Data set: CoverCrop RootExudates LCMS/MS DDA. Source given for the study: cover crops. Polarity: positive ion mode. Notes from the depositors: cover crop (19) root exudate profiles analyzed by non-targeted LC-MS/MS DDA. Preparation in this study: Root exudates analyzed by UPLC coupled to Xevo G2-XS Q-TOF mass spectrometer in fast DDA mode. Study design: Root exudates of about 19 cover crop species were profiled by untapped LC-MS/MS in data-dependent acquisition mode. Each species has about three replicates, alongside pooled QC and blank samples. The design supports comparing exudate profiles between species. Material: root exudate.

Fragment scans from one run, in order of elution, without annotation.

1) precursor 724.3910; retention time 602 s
**strong, over 25%** 724.400
**weak, up to 25%** 724.459

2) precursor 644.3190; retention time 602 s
**strong, over 25%** 105.074,566.895,622.318,622.828
**weak, up to 25%** 106.075,225.134,295.225,345.249,362.249,366.222,368.189,415.250,459.280,489.329,614.333,615.842,622.385,628.367

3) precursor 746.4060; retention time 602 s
**strong, over 25%** 746.410
**weak, up to 25%** 89.063,133.083,133.089,146.097,177.117,199.133,227.203,279.111,407.316,494.233,548.287,601.567,630.330,659.332,661.493,694.372,728.374

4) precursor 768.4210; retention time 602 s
**strong, over 25%** 768.423
**weak, up to 25%** 177.114,199.123,230.905,309.182,371.160,371.176,403.711,437.209,505.297,514.106,515.759,527.237,547.648,694.110,709.801,722.454,727.052

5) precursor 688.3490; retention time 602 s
**strong, over 25%** 688.349
**weak, up to 25%** 151.032,221.129,277.088,318.171,349.184,363.187,371.178,404.983,518.449,600.414,601.288,620.427,629.396,643.237,647.424,659.354,666.867

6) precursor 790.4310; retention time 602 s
**strong, over 25%** 790.441
**weak, up to 25%** 117.090,175.124,175.132,205.027,227.208,233.168,265.158,315.259,371.162,443.210,447.230,523.270,667.014,738.528,747.369,770.351,774.546

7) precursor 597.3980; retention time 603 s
**strong, over 25%** 227.201
**weak, up to 25%** 105.070,116.113,125.096,135.126,140.148,141.092,228.208,313.279,372.178,375.217,455.223,456.373,456.388,481.238,552.360,579.315,597.390

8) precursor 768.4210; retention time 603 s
**strong, over 25%** 133.083,201.115,258.162,337.203,353.206,400.310,404.188,421.310,424.195,441.279,512.289,569.294,580.304,717.840,722.017,725.895,728.366,751.454

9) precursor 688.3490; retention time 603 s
**strong, over 25%** 688.352
**weak, up to 25%** 89.064,207.077,220.073,277.153,281.135,341.232,371.164,371.178,397.052,451.220,468.406,484.758,502.981,543.084,558.341,563.105,647.402

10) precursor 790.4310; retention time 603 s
**strong, over 25%** 227.203,443.206,790.434
**weak, up to 25%** 59.054,117.090,175.137,227.215,233.182,251.199,349.257,353.101,382.136,434.916,443.236,612.377,617.854,679.429,717.053

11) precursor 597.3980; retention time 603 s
**strong, over 25%** 227.203,456.378,547.332
**weak, up to 25%** 133.086,166.103,181.051,207.070,228.215,291.210,319.226,356.192,371.159,380.836,456.403,457.381,512.876,529.297,580.377

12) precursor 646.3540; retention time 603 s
**strong, over 25%** 505.353,603.317,603.343
**weak, up to 25%** 164.007,279.247,483.370,506.366,523.370,601.347,604.321,604.349

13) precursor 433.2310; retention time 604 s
**strong, over 25%** 59.054,119.091,121.071,235.186,260.164,261.182,268.114,271.259,305.210,307.113,311.166,321.123,323.358,352.202,373.304,375.263,415.229,433.229

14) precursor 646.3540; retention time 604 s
**strong, over 25%** 505.351,603.328
**weak, up to 25%** 265.110,506.358,523.360,524.363,604.327,628.466

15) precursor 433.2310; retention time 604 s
**strong, over 25%** 89.039,97.027,134.073,206.090,207.093,211.156,246.149,275.105,276.022,291.176,308.224,333.192,359.181,363.099,373.172,393.281,415.276,415.414

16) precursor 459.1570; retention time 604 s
**strong, over 25%** 86.035,139.066,175.118,206.163,228.146,289.128,300.185,307.182,317.172,318.172,333.252,335.972,347.130,357.150,360.270,376.819,396.337,441.330

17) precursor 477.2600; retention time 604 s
**strong, over 25%** 357.241,437.190
**weak, up to 25%** 105.073,133.100,147.957,237.109,243.109,243.120,262.147,303.224,313.203,350.190,351.165,354.103,357.224,436.251,437.216,437.297

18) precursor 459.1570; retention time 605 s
**strong, over 25%** 126.988,153.099,208.169,209.130,213.073,227.112,274.051,289.218,293.125,333.255,335.820,339.254,340.198,344.234,378.311,391.153,414.377,442.336

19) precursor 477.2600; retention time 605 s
**strong, over 25%** 437.193
**weak, up to 25%** 144.075,149.028,168.001,177.092,245.117,287.150,297.178,341.257,349.190,353.331,355.211,357.227,390.192,391.196,420.267,437.298,442.335

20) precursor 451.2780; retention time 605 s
**strong, over 25%** 371.164
**weak, up to 25%** 95.087,158.866,181.171,200.071,203.181,227.199,227.214,335.223,371.182,395.209,404.280,410.276,411.096,428.252,445.134

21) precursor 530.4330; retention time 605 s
**strong, over 25%** 512.448,513.460
**weak, up to 25%** 95.083,365.142,365.165,366.139,366.151,367.147,371.159,373.158,406.181,454.292,489.247,502.366,503.260,513.274,513.440,523.258

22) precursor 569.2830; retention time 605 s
**strong, over 25%** 195.128,254.091,260.135,287.168,291.118,306.202,311.298,346.254,359.173,403.252,480.249,507.203,515.489,546.748,547.267,548.706,551.408,558.991

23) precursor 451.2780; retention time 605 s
**strong, over 25%** 371.164,371.183
**weak, up to 25%** 89.059,123.087,143.988,149.137,151.085,175.074,185.068,227.205,228.204,271.097,327.141,327.240,363.265,370.196,409.175,417.008

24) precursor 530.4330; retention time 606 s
**strong, over 25%** 512.453,513.452
**weak, up to 25%** 110.034,246.239,280.266,300.096,365.136,365.165,366.156,367.143,368.155,391.197,395.348,407.180,472.239,512.427,514.368,523.313

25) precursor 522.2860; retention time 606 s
**strong, over 25%** 270.078,307.171,321.192,331.174,335.150,339.199,363.163,375.218,377.177,381.197,381.218,391.197,392.195,409.193,413.233,443.333,454.317,482.244

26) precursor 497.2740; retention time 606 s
**strong, over 25%** 113.111,143.124,170.071,227.196,303.158,358.231,371.167,373.167,377.208,415.133
**weak, up to 25%** 223.134,308.061,336.172,364.398,369.167,372.178,398.185,411.266

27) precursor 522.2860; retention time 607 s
**strong, over 25%** 271.145,291.233,293.154,331.164,335.170,353.208,359.168,363.148,367.203,377.181,381.211,391.195,410.207,413.244,414.238,481.333,482.247,522.284

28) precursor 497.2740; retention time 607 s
**strong, over 25%** 89.061,133.104,177.096,205.195,353.199,371.164,372.174,445.220,482.473
**weak, up to 25%** 227.202,265.113,315.163,361.150,371.184,376.195,377.212,454.242,457.151

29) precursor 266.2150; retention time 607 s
**strong, over 25%** 67.059,68.063,98.984,109.102,137.139,192.100,209.139,223.190,251.170
**weak, up to 25%** 53.038,81.072,94.040,97.109,165.073,182.161,208.173,223.057,257.217

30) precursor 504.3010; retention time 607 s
**strong, over 25%** 321.197,324.344,381.119,382.127,383.113,424.155
**weak, up to 25%** 203.996,211.112,229.129,273.124,324.328,341.088,341.887,382.283,383.131,422.144,423.114,424.141

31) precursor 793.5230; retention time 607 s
**strong, over 25%** 793.530
**weak, up to 25%** 387.148,388.133,388.158,447.184,452.318,467.261,467.281,469.271,507.130,512.206,665.388,671.702,674.932,677.718,709.522,715.041,735.305

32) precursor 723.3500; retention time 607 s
**strong, over 25%** 723.355
**weak, up to 25%** 184.084,210.089,233.043,313.224,316.217,373.180,394.204,423.195,436.261,443.778,452.193,454.122,463.135,491.300,530.794,583.442,587.239

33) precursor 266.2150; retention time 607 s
**strong, over 25%** 84.962,95.087,98.981,98.989,141.070,149.139,155.088,166.124,190.126,224.210,237.132
**weak, up to 25%** 98.057,112.113,139.119,167.135,176.097,211.113,222.095

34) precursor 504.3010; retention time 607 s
**strong, over 25%** 324.329,381.114,383.112,383.131,424.148,424.163
**weak, up to 25%** 125.100,165.124,181.093,252.107,321.193,321.210,381.214,382.126,422.127,423.140,424.132,463.283

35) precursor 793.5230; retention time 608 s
**strong, over 25%** 793.532
**weak, up to 25%** 123.087,199.066,355.084,387.142,405.201,467.256,467.269,468.269,481.187,534.400,583.327,665.889,692.319,713.332,735.295,752.989,783.096

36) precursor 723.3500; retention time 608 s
**strong, over 25%** 723.345
**weak, up to 25%** 117.087,159.104,208.963,226.093,238.116,265.106,323.129,372.147,418.119,564.448,574.212,583.289,597.250,639.329,664.264,688.043,688.301

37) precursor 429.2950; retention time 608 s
**strong, over 25%** 97.065,135.115,135.125,153.123,153.132,163.116,199.132,371.164
**weak, up to 25%** 69.072,110.105,113.068,136.126,157.112,181.124,213.163,232.171,347.301,357.279

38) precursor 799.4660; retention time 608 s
**strong, over 25%** 371.169,451.308,473.287
**weak, up to 25%** 106.060,199.126,201.123,371.153,451.284,452.314,474.284,501.083,532.229,576.114,653.320,701.882,782.526,799.474

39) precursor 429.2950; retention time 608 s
**strong, over 25%** 135.117,199.135
**weak, up to 25%** 95.093,97.064,107.092,111.082,121.103,145.103,153.133,163.118,163.127,181.127,195.164,347.323,357.275,371.173,389.222,429.294

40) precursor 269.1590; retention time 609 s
**strong, over 25%** 171.081,213.129
**weak, up to 25%** 71.093,81.070,98.994,128.059,155.089,159.084,171.034,171.092,193.103,193.112,196.059,198.104,198.130,226.139,227.149,228.162

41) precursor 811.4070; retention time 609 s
**strong, over 25%** 811.409
**weak, up to 25%** 161.092,219.118,220.837,371.153,395.180,533.271,584.707,631.756,635.917,691.748,719.473,731.281,731.305,771.321,771.962,794.559,802.401

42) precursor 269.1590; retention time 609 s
**strong, over 25%** 171.083,213.124
**weak, up to 25%** 110.113,111.004,117.068,128.068,132.956,136.065,144.093,169.057,172.129,188.099,193.107,211.115,213.135,214.137,226.140,227.150

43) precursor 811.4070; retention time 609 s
**strong, over 25%** 811.415
**weak, up to 25%** 133.091,177.123,237.161,364.205,373.170,386.954,426.191,463.173,519.193,590.235,619.980,694.759,697.212,724.369,731.303,793.419,794.535

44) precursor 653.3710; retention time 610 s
**strong, over 25%** 653.377
**weak, up to 25%** 137.054,177.087,214.875,221.154,312.882,337.125,338.211,343.241,398.858,403.171,408.187,419.139,509.303,527.054,547.324,555.002,645.359

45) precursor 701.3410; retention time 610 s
**strong, over 25%** 227.214,290.077,316.159,337.156,355.072,355.295,364.217,465.344,472.129,499.226,511.171,516.100,556.328,591.215,592.344,610.862,616.145,618.860

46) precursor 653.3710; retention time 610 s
**strong, over 25%** 209.989,226.187,245.028,253.072,298.188,337.237,375.267,418.935,453.323,454.209,472.202,500.653,530.971,541.327,595.810,599.996,607.385,635.556

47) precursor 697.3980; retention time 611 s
**strong, over 25%** 103.076,228.113,231.063,369.138,371.170,372.159,383.814,425.146,435.207,612.901,618.410,620.350,626.350,639.352,648.833,657.321,665.811,667.733

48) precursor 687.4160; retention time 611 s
**strong, over 25%** 89.061,117.088,221.140,259.141,292.144,359.258,387.175,459.182,478.541,487.145,504.238,538.080,553.230,576.188,588.017,597.504,646.130,670.524

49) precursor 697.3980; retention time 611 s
**strong, over 25%** 378.175,649.987,676.376,679.404
**weak, up to 25%** 219.094,226.143,327.726,403.157,419.290,425.234,442.724,463.084,468.880,493.261,572.309,640.828,653.464,656.245

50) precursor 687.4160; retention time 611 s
**strong, over 25%** 89.067,125.991,155.153,173.110,221.136,257.251,287.249,341.277,410.243,467.219,474.741,475.213,551.280,561.135,665.425,673.392,673.481,687.412

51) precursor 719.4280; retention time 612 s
**strong, over 25%** 339.182,388.425,403.230,505.220,648.425,649.425,649.443,652.253
**weak, up to 25%** 208.128,209.123,273.214,333.128,371.163,431.198,498.974,545.407,562.437,674.926

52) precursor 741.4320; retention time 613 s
**strong, over 25%** 189.116,315.010,348.208,355.143,424.041,439.148,473.249,513.261,519.097,529.287,572.064,575.070,610.195,614.368,645.292,670.401,678.015,705.493

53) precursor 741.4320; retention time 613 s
**strong, over 25%** 128.966,219.118,226.232,265.787,306.075,367.105,392.207,415.265,424.333,428.246,497.100,539.335,555.312,589.330,612.857,642.006,698.399,699.506

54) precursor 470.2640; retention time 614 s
**strong, over 25%** 371.166,470.265
**weak, up to 25%** 109.107,155.108,201.078,213.092,290.119,293.032,313.173,340.192,348.248,367.298,387.134,412.291,413.299,417.361,428.110,430.292

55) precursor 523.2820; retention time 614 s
**strong, over 25%** 104.106,104.112,175.034,184.077,337.222,383.215,483.323,523.287
**weak, up to 25%** 111.115,142.940,242.220,348.133,366.313,395.178,397.317,440.964,463.345,483.260

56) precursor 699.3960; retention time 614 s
**strong, over 25%** 117.094,121.101,133.089,154.130,166.094,186.121,223.140,333.203,371.176,505.357,529.268,657.366,658.410,663.475,666.429,671.367,693.150,695.805

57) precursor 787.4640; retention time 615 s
**strong, over 25%** 330.238,333.144,335.228,423.363,430.304,439.206,468.278,526.226,545.758,564.302,615.907,704.976,715.480,719.325,719.701,764.882,769.495,779.050

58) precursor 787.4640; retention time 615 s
**strong, over 25%** 787.468
**weak, up to 25%** 111.117,119.870,123.007,279.095,280.148,340.152,436.302,457.109,492.198,560.956,613.330,614.397,660.920,748.388,769.463,769.955,777.028

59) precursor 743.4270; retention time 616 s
**strong, over 25%** 57.065,117.093,161.061,349.070,400.263,420.119,430.212,534.485,556.188,579.297,600.359,614.322,662.900,702.928,730.356
**weak, up to 25%** 570.362,618.843,661.956

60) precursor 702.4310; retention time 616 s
**strong, over 25%** 129.092,194.998,210.085,244.064,254.241,289.181,298.191,383.119,413.273,447.258,457.131,482.371,513.259,550.327,620.112,621.350,654.392,656.368

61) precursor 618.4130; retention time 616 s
**strong, over 25%** 127.155,133.090,161.058,165.095,175.106,235.132,247.211,335.217,379.286,402.197,465.545,534.359,551.364,565.367,572.271,584.386,603.363
**weak, up to 25%** 456.987

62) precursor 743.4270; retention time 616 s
**strong, over 25%** 743.427
**weak, up to 25%** 222.991,279.102,349.274,370.211,485.173,504.963,570.308,588.298,600.375,613.285,615.054,662.966,667.053,667.136,677.456,683.450,703.349

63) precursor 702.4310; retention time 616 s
**strong, over 25%** 621.418,661.381,702.427
**weak, up to 25%** 217.168,343.127,405.186,413.361,487.228,490.083,546.250,559.092,580.280,597.296,599.248,620.384,629.358,655.879,685.345

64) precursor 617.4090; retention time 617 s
**strong, over 25%** 89.058,133.085,133.092,247.210,291.227,291.240,305.240,617.406
**weak, up to 25%** 165.088,166.090,177.112,191.100,191.114,211.132,261.143,337.261,545.322,577.359

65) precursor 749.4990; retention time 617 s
**strong, over 25%** 133.088
**weak, up to 25%** 87.043,89.063,127.157,177.106,247.208,263.157,291.224,305.113,310.314,318.248,348.857,403.109,416.198,501.807,575.818,669.406,716.930

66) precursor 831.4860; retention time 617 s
**strong, over 25%** 145.107,175.141,195.108,348.284,371.164,372.169,377.162,584.731,637.331,658.911,702.875,714.438,797.954,814.955
**weak, up to 25%** 117.097,233.175,598.457,760.297

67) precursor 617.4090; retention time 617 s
**strong, over 25%** 89.059,121.068,133.087,149.098,177.114,188.937,247.219,291.231,335.261,463.293,617.409
**weak, up to 25%** 131.074,191.100,191.114,247.202,403.234,527.943,559.291

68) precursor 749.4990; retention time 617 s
**strong, over 25%** 89.064,133.085,177.107,211.142,221.138,291.234,292.233,749.506
**weak, up to 25%** 87.051,89.057,175.100,265.144,280.159,309.198,335.250,384.151,400.296,427.208

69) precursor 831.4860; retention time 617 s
**strong, over 25%** 831.488
**weak, up to 25%** 117.089,202.045,233.172,291.224,371.164,505.057,508.438,640.762,646.325,709.521,713.409,787.390,790.247,792.257,813.490,813.638,828.176

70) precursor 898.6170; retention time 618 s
**strong, over 25%** 898.615
**weak, up to 25%** 131.070,133.082,177.115,247.206,269.089,297.169,317.257,335.261,397.256,468.341,621.414,643.443,705.490,844.786,881.591,882.576,882.606

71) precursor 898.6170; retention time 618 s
**strong, over 25%** 898.616
**weak, up to 25%** 89.060,133.079,133.085,175.097,217.121,219.128,255.168,551.849,749.493,755.452,765.257,821.754,831.511,859.916,881.583,882.605,889.474

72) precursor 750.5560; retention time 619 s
**strong, over 25%** 750.562
**weak, up to 25%** 59.059,89.057,131.077,133.089,134.094,179.098,439.067,449.244,469.358,582.830,654.427,683.430,683.459,705.307,705.487,709.409,733.469

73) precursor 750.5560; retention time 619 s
**strong, over 25%** 750.565
**weak, up to 25%** 89.058,131.070,133.084,133.093,177.108,291.246,292.249,371.182,427.225,455.176,456.154,508.243,532.159,667.399,680.441,732.342,732.566

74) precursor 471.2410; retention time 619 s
**strong, over 25%** 349.167
**weak, up to 25%** 132.987,157.127,165.097,171.014,191.148,222.146,273.161,348.812,350.175,353.211,371.166,373.165,390.188,390.202,408.363,455.253,471.240
